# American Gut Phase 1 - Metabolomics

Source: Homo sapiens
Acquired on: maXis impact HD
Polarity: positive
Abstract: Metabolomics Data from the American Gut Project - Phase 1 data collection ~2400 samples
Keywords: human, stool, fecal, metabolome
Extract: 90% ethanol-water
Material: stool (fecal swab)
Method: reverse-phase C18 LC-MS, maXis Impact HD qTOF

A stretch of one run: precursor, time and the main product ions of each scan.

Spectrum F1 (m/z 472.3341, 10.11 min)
      m/z   rel_int
  203.127        94
  213.107        69
  224.996        59
  283.243        69
  388.955       100
  469.460        66
  470.474        75

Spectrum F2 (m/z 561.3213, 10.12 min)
      m/z   rel_int
   81.067         5
  109.104         5
  158.969         4
  222.127         5
  279.075         7
  284.297         4
  424.306         5
  453.249         5
  457.275         5
  471.331         6
  515.320         8
  559.378       100
  559.515        23
  561.319        86

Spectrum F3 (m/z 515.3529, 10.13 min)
      m/z   rel_int
  182.129         6
  285.798         4
  399.242         4
  411.264         5
  435.351         6
  448.984         8
  469.312         4
  473.272         9
  474.951         6
  489.276         5
  512.517         7
  513.192         4
  513.510         4
  515.355       100

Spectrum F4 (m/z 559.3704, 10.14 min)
      m/z   rel_int
   83.089         6
   87.045        17
  123.117         6
  134.088         6
  140.043         7
  148.110         6
  184.071         8
  203.128         7
  359.219         8
  515.320        20
  516.300         7
  540.345         6
  557.379        12
  559.378       100

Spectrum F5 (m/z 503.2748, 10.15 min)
      m/z   rel_int
   87.044        49
  133.092        56
  165.053        35
  178.051        35
  190.907        61
  209.115        37
  307.186        28
  399.238        28
  415.246        35
  457.295        63
  459.296        42
  500.396        30
  501.313       100
  501.380        89

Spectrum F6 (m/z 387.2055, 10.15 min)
      m/z   rel_int
  107.068         7
  324.326         4
  341.189        14
  385.254        20
  387.201       100

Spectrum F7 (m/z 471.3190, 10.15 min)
      m/z   rel_int
  123.116        72
  135.116        69
  163.075        69
  171.140        72
  203.127        66
  311.171        62
  409.774        69
  425.289        72
  427.264        75
  429.342        72
  468.259       100
  468.299        91
  468.496        66
  469.323        84

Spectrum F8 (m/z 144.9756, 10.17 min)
      m/z   rel_int
  103.955         3
  121.966       100
  121.994         3
  122.965         3
  123.966         6
  131.960        10

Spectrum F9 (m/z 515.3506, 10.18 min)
      m/z   rel_int
  315.174        10
  331.190         6
  336.808         6
  345.143         6
  347.060         7
  435.359         8
  453.718         9
  470.314         7
  476.268         8
  487.328         8
  496.284         7
  508.808         9
  513.329        15
  515.353       100

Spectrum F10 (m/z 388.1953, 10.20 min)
      m/z   rel_int
  178.115        40
  188.089        27
  296.334        26
  303.142        22
  341.188        91
  355.059        42
  366.994        20
  368.386        28
  388.200       100

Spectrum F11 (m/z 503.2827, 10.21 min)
      m/z   rel_int
  196.035         3
  221.210         5
  336.991         5
  399.240         4
  400.235         6
  437.226         4
  457.280         9
  501.333        11
  501.365         9
  503.280       100

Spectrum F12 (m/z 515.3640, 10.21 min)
      m/z   rel_int
  270.059         4
  307.839         5
  429.205         5
  446.991         5
  472.481         4
  472.756         4
  512.237         4
  512.505        11
  513.381         4
  513.464         5
  513.498         4
  515.359       100

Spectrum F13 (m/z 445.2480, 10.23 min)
      m/z   rel_int
  153.001        20
  353.220        20
  354.227        37
  357.194        27
  371.220        17
  399.248        43
  429.343        28
  443.267        38
  443.303       100

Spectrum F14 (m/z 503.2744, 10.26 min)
      m/z   rel_int
   81.034        78
   87.044        53
  264.956        53
  266.275        47
  294.981        69
  329.093        62
  399.222        42
  438.199        56
  457.284       100
  458.283        36
  488.370        58
  501.376        64

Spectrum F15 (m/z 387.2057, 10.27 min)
      m/z   rel_int
   81.069         5
  148.985         6
  201.053         5
  216.923         4
  240.255         6
  283.149         5
  316.920         8
  341.197         5
  348.971         4
  369.395         3
  385.200         4
  385.257        28
  387.200       100

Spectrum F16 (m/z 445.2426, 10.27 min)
      m/z   rel_int
   88.996         6
   98.063         8
  139.070         6
  286.763         6
  299.152         7
  364.799         4
  371.226         6
  399.199         6
  399.233         7
  443.190         5
  443.305        20
  443.333        22
  445.237       100

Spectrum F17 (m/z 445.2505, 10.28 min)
      m/z   rel_int
  107.965        16
  209.058        20
  293.107        12
  296.193        14
  341.212        14
  399.232        12
  400.243        14
  442.295        43
  443.208        19
  443.256        15
  443.300       100
  443.334        44

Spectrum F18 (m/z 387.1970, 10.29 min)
      m/z   rel_int
  283.159         6
  285.170         6
  340.362         5
  341.195        14
  385.261        13
  387.201       100

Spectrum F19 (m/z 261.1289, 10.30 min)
      m/z   rel_int
   90.972        76
   92.986        51
  164.106       100
  203.064        76

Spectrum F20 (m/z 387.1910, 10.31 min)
      m/z   rel_int
   88.044        16
   90.977        19
  109.064        24
  179.023        16
  283.156        35
  325.948        20
  328.123        15
  341.194       100
  342.192        19
  356.963        27
  385.252        56
  385.290        40

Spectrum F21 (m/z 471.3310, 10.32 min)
      m/z   rel_int
   80.946         8
  123.121         5
  133.086         9
  175.093         8
  200.858        10
  303.126         7
  410.392        11
  422.935         7
  423.316         5
  467.216         6
  469.141         8
  469.286         5
  469.434         9
  471.326       100

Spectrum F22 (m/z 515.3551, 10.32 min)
      m/z   rel_int
   98.981         7
  101.060         5
  157.106         8
  171.138         5
  287.109         5
  307.946         4
  431.354         6
  441.318         6
  472.987         6
  515.355       100

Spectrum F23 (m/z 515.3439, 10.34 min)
      m/z   rel_int
  167.071        85
  221.138        79
  234.177        68
  257.274        68
  284.274       100
  324.991        71
  332.964        59
  425.205        65
  431.911        68
  466.330       100
  495.026        59
  512.374        88
  512.502        50
  513.445        74

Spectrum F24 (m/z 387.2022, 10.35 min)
      m/z   rel_int
  177.111         4
  211.071         4
  235.018         3
  324.704         4
  341.192         5
  342.193         9
  352.677         4
  385.214         6
  385.257        16
  387.199       100

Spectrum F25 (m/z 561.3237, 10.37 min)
      m/z   rel_int
   89.060         5
  128.144         3
  192.180         3
  282.267         6
  291.224         3
  315.137         4
  469.322         4
  470.321         3
  515.317         4
  516.318         8
  554.837         3
  559.381       100
  559.514        23
  561.328        81

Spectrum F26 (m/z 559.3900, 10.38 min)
      m/z   rel_int
  168.111        48
  183.063        48
  265.216        56
  281.241        46
  437.185        56
  473.269        64
  479.243        60
  496.581        66
  515.322        70
  516.708        56
  556.367       100
  556.877        50
  557.386        72
  557.497        50

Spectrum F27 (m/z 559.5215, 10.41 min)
      m/z   rel_int
   87.043         7
  155.028         9
  190.116        12
  203.137        12
  242.290        15
  340.217         9
  466.738        12
  513.335         8
  515.323        32
  540.345         8
  556.377         9
  557.367        29
  557.441         8
  559.515       100

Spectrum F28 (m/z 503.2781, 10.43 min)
      m/z   rel_int
  109.027         4
  151.110         4
  195.099         5
  280.941         4
  286.989         3
  301.149         4
  373.229         4
  439.980         5
  444.880         3
  457.276        13
  483.878         3
  501.317         6
  501.370         6
  503.280       100

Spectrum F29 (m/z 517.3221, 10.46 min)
      m/z   rel_int
   95.083         6
   97.027         5
  134.104         6
  226.050         4
  411.285         6
  457.336         4
  471.305         6
  472.488         3
  479.329         6
  503.103         4
  515.204         4
  515.240         4
  515.355       100
  517.329        16

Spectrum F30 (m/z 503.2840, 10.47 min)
      m/z   rel_int
  108.995         6
  163.125         3
  200.064         5
  265.026         5
  303.235         5
  311.189         4
  341.186         3
  400.243         4
  411.259         4
  457.284        10
  500.235         5
  501.328         4
  501.369         4
  503.284       100
